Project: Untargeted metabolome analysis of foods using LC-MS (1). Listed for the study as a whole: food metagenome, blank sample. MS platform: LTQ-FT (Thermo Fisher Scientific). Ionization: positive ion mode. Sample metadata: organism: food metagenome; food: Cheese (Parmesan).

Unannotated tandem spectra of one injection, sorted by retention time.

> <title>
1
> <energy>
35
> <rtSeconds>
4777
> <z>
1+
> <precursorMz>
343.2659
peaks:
325.2690	100
$$$$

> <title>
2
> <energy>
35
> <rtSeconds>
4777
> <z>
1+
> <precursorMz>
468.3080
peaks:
184.0395	20
185.1145	6
292.9454	5
385.3765	8
450.5445	22
451.4910	100
$$$$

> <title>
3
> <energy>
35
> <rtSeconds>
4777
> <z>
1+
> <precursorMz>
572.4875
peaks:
283.1187	4
299.3207	17
300.3086	10
327.2616	72
328.3057	30
355.1983	18
356.3213	10
383.3785	15
384.4164	16
411.4872	33
439.3972	100
521.6604	5
527.2822	21
535.1808	7
555.4412	12
$$$$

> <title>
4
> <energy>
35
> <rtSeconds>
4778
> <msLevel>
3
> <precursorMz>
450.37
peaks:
162.8676	3
211.0334	3
255.1383	8
391.3747	100
$$$$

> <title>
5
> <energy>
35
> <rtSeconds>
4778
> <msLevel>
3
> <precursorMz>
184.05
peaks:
78.3699	13
86.0840	69
125.0354	100
142.9777	44
$$$$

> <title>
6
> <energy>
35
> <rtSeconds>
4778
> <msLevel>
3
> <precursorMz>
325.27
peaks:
100.9573	4
108.9123	6
115.0772	4
122.8564	7
129.1295	20
135.0208	14
137.2850	5
143.1166	6
150.9798	6
155.0446	9
159.1926	12
163.0023	5
183.1715	20
184.8311	4
195.2120	9
197.1626	5
229.0743	28
231.2825	7
247.2018	62
261.3939	7
279.3306	8
287.3555	8
289.3946	4
307.3096	100
$$$$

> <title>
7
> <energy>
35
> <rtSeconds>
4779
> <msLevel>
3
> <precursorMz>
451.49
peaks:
163.1349	4
256.0259	4
391.4279	21
392.3942	100
$$$$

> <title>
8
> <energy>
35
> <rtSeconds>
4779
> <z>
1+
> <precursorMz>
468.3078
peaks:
184.0592	13
185.0769	6
450.4955	16
451.5103	100
$$$$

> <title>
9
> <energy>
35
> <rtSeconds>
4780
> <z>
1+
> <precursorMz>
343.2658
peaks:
325.3439	100
$$$$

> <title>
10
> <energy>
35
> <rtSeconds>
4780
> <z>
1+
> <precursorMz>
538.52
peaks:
183.9655	5
230.0134	6
285.9760	3
335.3250	6
337.0174	4
419.6927	3
438.4518	3
495.2968	6
520.4294	100
521.6271	11
$$$$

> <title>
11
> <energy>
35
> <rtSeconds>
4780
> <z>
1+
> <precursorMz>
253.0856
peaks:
110.9289	23
129.0450	21
141.0106	15
145.1072	9
150.8569	100
152.0879	18
153.8557	4
154.9593	12
166.9860	3
169.1068	4
170.8505	8
174.1775	7
178.8564	6
183.1507	8
185.0488	7
189.2123	10
192.9842	10
197.0882	48
198.2195	8
207.2097	4
210.7869	16
212.2295	4
217.0863	15
225.1534	13
235.2581	88
238.1555	42
239.1562	5
251.1476	16
$$$$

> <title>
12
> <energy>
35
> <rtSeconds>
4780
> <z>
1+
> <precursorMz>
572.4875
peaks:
197.0289	6
259.2106	3
299.2314	41
300.2444	10
327.3596	100
328.3034	62
355.3248	37
383.2725	32
384.4106	46
388.1392	4
411.4370	53
412.4788	34
439.4553	88
440.4687	95
524.0583	5
555.2945	6
$$$$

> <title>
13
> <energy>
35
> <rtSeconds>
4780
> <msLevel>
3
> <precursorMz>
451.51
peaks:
391.2096	59
392.3254	100
437.1923	14
$$$$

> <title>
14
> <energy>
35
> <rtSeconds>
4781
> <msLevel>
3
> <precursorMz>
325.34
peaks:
123.0505	4
125.0415	4
128.9488	4
150.8768	3
168.7865	5
183.1688	9
211.2298	5
215.1537	5
225.0305	7
247.3520	18
281.3577	4
285.0641	3
289.3649	4
307.3267	100
$$$$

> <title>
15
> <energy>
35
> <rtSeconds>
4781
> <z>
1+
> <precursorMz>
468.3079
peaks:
184.0631	17
185.0469	8
450.3659	11
451.4337	100
$$$$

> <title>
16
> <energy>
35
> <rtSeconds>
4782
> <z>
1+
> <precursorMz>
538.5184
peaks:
335.2364	5
492.7498	7
494.5778	3
502.4083	3
520.4760	100
521.3896	7
528.7692	4
$$$$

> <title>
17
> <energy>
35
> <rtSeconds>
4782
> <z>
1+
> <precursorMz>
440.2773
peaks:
211.2053	7
379.2198	6
422.2778	100
$$$$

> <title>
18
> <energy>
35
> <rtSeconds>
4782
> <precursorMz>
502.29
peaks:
361.3381	100
484.3595	17
$$$$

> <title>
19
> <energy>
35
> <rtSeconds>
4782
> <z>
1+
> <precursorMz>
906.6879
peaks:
565.2462	25
582.5272	100
757.9464	17
$$$$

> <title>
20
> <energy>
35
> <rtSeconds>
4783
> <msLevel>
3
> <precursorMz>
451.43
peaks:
162.8519	4
255.2094	5
391.2410	12
392.3711	100
406.7241	5
$$$$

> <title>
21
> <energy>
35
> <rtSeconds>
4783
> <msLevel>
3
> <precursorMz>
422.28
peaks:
379.1075	100
404.0786	37
$$$$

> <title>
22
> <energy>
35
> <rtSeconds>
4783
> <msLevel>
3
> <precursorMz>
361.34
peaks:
106.8024	15
130.9799	10
132.8802	60
139.0739	15
145.0531	9
157.0249	18
171.1447	16
173.0158	29
175.1694	8
189.1955	10
191.2071	24
201.2733	16
203.1004	85
225.2783	21
227.4268	14
241.1181	34
269.3705	100
271.3593	26
310.4340	7
343.0044	17
$$$$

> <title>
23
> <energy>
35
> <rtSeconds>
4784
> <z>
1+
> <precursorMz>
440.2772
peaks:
155.0686	3
299.3303	18
422.1855	100
$$$$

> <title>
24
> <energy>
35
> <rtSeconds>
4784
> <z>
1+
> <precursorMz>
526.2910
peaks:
293.3504	9
385.3583	56
450.6548	5
490.5084	3
508.1658	100
509.3690	11
$$$$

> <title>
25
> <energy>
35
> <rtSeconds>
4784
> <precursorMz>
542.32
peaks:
171.1077	3
184.1012	12
403.3076	4
411.9562	4
496.3035	7
524.4506	100
525.3422	3
$$$$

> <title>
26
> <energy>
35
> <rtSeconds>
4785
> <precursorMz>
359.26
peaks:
251.1552	19
265.1503	7
341.3286	100
$$$$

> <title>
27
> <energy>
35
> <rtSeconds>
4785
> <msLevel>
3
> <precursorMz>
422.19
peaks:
225.7583	14
324.0047	15
334.4286	26
370.1233	39
379.2027	100
$$$$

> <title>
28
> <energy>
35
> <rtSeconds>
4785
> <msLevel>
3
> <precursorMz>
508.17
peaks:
227.1763	12
270.5799	12
293.3378	100
311.7622	8
334.3927	7
344.8556	8
354.5337	21
398.1789	17
424.9261	27
465.3790	35
490.0155	20
$$$$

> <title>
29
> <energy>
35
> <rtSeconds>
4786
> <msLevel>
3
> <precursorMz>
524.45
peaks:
157.0030	61
163.1558	11
181.1268	56
197.3443	26
225.4327	16
343.4037	8
465.1710	100
505.6331	15
$$$$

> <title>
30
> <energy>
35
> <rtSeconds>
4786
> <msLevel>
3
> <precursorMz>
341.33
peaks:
151.0269	8
200.1599	8
226.8119	10
233.2765	16
250.8658	17
251.5419	14
273.3176	7
285.3580	17
323.4356	100
$$$$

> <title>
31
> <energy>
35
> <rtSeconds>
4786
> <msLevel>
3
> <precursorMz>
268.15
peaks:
212.1498	100
252.2566	5
$$$$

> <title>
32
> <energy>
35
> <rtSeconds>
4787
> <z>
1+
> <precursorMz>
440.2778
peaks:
154.9740	3
299.3104	41
379.1220	5
391.3246	3
422.1324	100
423.1038	5
$$$$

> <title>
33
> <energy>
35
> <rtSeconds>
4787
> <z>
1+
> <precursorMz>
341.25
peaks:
247.2305	5
305.2952	4
323.3118	100
$$$$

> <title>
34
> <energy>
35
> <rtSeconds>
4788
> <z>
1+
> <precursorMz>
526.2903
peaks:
155.0376	4
168.9907	4
225.2462	5
253.1318	4
385.2249	55
403.3964	5
453.5331	6
462.9114	4
480.1605	14
484.9511	4
489.9378	6
496.8733	8
507.6948	7
508.3733	100
$$$$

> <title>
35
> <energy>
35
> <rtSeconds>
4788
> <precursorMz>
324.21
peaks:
212.1807	3
268.2719	100
$$$$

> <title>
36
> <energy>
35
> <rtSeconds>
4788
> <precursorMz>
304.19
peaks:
103.9816	8
133.0065	13
150.0596	71
256.3177	35
258.0452	19
286.0248	100
286.9681	7
$$$$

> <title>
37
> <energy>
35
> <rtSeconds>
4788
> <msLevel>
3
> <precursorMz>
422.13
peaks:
180.0540	10
254.8576	14
310.0717	6
316.5799	5
317.1806	31
379.4301	100
$$$$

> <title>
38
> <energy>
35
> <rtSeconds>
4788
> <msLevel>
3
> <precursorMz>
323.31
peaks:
95.2517	6
120.8212	6
129.0505	5
133.2464	16
160.1783	6
161.2594	7
163.0545	25
168.9720	26
176.7357	10
181.0044	13
183.2673	12
197.2381	14
203.2234	5
205.2686	8
209.3538	9
213.1948	5
217.1435	10
227.4613	12
238.8881	19
245.2600	26
247.4656	9
249.3597	7
263.1351	13
265.2866	10
267.3338	22
287.1866	16
295.5403	12
305.2663	100
$$$$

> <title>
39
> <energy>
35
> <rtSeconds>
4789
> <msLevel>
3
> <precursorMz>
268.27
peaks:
212.1768	100
$$$$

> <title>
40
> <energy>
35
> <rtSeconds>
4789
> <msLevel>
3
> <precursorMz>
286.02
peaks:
103.9880	17
177.1040	4
191.8920	4
210.1064	19
257.5049	47
258.1978	100
$$$$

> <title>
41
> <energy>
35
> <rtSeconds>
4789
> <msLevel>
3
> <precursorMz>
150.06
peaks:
104.0063	3
133.0592	100
$$$$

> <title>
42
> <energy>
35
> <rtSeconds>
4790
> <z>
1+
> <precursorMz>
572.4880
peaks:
299.2621	16
327.1673	62
355.3250	18
383.4221	39
411.2988	32
439.4818	100
498.9353	4
554.6510	10
563.5226	7
$$$$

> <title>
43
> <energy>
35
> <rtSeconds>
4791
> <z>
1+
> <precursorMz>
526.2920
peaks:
171.1913	3
311.3297	8
341.2455	5
385.3666	22
413.3547	3
502.3892	4
508.1919	100
509.3347	10
$$$$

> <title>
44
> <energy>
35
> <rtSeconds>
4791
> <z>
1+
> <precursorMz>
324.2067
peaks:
268.1780	100
$$$$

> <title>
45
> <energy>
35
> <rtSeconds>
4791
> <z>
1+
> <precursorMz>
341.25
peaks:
323.3281	100
$$$$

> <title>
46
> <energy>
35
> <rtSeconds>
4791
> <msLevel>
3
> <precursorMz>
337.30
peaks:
97.1445	15
105.0907	40
107.0686	19
109.0086	23
110.9690	8
118.9446	24
121.1247	75
122.9990	46
133.0574	67
135.1109	47
138.9378	5
144.9867	9
147.0515	61
149.3228	12
160.9604	17
163.1769	39
165.3009	19
171.1075	42
175.1400	48
189.1637	38
199.2002	7
245.2233	100
263.3397	42
$$$$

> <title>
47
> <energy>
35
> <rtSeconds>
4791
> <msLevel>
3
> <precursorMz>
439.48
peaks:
124.6891	14
154.9021	21
164.9348	17
182.9805	89
211.1392	100
$$$$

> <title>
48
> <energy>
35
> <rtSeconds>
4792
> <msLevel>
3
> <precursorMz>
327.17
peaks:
98.8716	49
100.2895	100
155.2830	20
172.9197	78
$$$$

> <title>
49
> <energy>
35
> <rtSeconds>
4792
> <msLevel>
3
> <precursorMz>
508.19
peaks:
154.9985	27
180.9557	18
211.2158	23
284.3165	40
311.1937	56
354.0854	26
421.5543	100
448.2437	37
$$$$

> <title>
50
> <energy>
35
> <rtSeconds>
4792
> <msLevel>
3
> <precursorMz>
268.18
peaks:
212.0955	100
252.1326	9
$$$$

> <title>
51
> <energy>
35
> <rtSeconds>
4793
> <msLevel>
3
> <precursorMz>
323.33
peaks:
106.8915	3
109.0530	6
121.0421	7
135.2602	3
143.4671	10
149.3245	16
153.2298	5
158.9325	5
180.9428	8
183.1707	9
189.1785	16
191.2886	5
205.0000	9
213.1941	3
223.3059	8
226.9716	7
235.3988	7
240.8119	9
245.1616	33
247.3066	22
253.0336	6
277.3987	4
281.3028	19
287.4016	20
305.2113	100
$$$$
